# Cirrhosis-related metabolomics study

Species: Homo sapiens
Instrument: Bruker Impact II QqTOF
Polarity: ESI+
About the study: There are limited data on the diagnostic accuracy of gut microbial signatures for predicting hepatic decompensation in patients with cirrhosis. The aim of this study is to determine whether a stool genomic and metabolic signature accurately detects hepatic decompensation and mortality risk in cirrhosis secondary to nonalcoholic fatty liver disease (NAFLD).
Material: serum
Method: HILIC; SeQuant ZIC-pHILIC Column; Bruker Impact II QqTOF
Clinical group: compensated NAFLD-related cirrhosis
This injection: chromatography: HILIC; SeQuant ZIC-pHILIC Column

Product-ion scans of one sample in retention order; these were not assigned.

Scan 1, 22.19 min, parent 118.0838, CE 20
118.0862 (999)

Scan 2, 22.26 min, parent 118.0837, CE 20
118.0856 (999)

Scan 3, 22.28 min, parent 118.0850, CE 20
118.0859 (999)

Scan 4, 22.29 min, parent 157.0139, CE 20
98.9750 (999)

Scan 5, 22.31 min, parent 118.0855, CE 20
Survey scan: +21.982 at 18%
118.0863 (999)

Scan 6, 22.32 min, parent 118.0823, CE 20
118.0862 (999)

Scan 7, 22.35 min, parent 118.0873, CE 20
118.0862 (999)

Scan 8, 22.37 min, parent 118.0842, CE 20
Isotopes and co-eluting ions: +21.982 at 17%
118.0857 (999)

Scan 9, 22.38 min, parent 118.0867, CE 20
118.0848 (999)

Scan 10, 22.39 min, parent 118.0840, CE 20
118.0858 (999)

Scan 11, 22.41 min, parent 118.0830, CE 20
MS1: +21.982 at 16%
118.0848 (999)

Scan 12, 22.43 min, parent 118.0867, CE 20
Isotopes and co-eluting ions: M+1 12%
118.0864 (999)

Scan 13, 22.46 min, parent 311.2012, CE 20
311.2012 (999)

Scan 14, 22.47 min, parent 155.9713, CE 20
98.9750 (999)

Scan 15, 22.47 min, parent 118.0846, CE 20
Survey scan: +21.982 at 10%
118.0854 (999)

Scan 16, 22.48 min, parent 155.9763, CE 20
98.9755 (999)

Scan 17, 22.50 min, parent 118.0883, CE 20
118.0866 (999)

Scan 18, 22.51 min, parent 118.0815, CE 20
118.0872 (999)

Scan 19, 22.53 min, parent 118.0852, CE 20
118.0854 (999)

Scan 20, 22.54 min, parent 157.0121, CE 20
98.9749 (999)

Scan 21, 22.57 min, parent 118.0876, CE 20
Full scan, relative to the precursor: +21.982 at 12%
118.0860 (999)

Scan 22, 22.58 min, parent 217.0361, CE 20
98.9753 (999) | 116.9859 (775)

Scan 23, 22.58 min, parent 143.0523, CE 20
83.0215 (999)

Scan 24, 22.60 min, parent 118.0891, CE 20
118.0855 (999)

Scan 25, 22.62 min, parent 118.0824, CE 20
118.0850 (999)

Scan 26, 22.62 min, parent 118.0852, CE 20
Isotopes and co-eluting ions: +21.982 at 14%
118.0856 (999)

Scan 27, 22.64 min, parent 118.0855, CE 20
118.0860 (999)

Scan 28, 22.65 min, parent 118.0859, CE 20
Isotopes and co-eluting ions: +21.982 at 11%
118.0854 (999)

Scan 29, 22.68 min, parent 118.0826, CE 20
118.0861 (999)

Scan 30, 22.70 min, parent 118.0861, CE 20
118.0866 (999)

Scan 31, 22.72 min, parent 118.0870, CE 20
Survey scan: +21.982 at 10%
118.0857 (999)

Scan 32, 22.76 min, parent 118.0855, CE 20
118.0857 (999)

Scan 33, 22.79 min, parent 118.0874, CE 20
118.0863 (999)

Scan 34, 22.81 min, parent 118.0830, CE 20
118.0860 (999)

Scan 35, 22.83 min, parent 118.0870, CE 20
118.0865 (999)

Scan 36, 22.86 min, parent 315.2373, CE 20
315.2324 (999)

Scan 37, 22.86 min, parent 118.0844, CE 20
118.0855 (999)

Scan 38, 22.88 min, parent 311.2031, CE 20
311.2021 (999)

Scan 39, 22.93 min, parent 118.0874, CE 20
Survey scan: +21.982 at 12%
118.0863 (999)

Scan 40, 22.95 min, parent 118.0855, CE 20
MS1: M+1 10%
118.0864 (999)

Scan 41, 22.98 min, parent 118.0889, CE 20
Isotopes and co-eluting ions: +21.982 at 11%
118.0855 (999)

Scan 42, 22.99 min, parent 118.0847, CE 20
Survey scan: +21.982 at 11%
118.0858 (999)

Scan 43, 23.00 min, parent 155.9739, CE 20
98.9763 (999)

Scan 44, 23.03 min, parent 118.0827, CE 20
118.0864 (999)

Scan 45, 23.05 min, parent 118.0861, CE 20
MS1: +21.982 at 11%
118.0858 (999)

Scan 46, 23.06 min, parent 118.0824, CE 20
118.0861 (999)

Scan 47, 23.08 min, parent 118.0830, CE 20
118.0854 (999)

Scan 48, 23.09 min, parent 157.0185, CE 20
98.9756 (999)

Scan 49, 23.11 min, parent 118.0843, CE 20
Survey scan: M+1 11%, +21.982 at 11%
118.0865 (999)

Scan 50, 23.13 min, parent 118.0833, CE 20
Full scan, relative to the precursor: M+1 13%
118.0864 (999)

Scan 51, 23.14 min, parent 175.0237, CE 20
98.9755 (838) | 118.0851 (999)

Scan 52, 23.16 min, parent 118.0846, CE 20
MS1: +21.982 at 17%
118.0856 (999)

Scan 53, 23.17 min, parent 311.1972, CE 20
311.2032 (999)

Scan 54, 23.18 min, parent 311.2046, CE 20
311.2016 (999)

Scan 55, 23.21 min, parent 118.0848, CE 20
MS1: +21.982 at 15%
118.0858 (999)

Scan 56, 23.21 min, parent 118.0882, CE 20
118.0856 (999)

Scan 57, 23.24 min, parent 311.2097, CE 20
311.2015 (999)

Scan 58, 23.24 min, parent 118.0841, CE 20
118.0866 (999)

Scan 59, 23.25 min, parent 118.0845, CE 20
118.0860 (999)

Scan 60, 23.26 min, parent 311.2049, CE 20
311.2026 (999)

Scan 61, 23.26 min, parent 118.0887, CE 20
72.0808 (492) | 118.0852 (999)

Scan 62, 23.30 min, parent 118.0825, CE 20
118.0866 (999)

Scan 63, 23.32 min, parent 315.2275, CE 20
315.2309 (999)
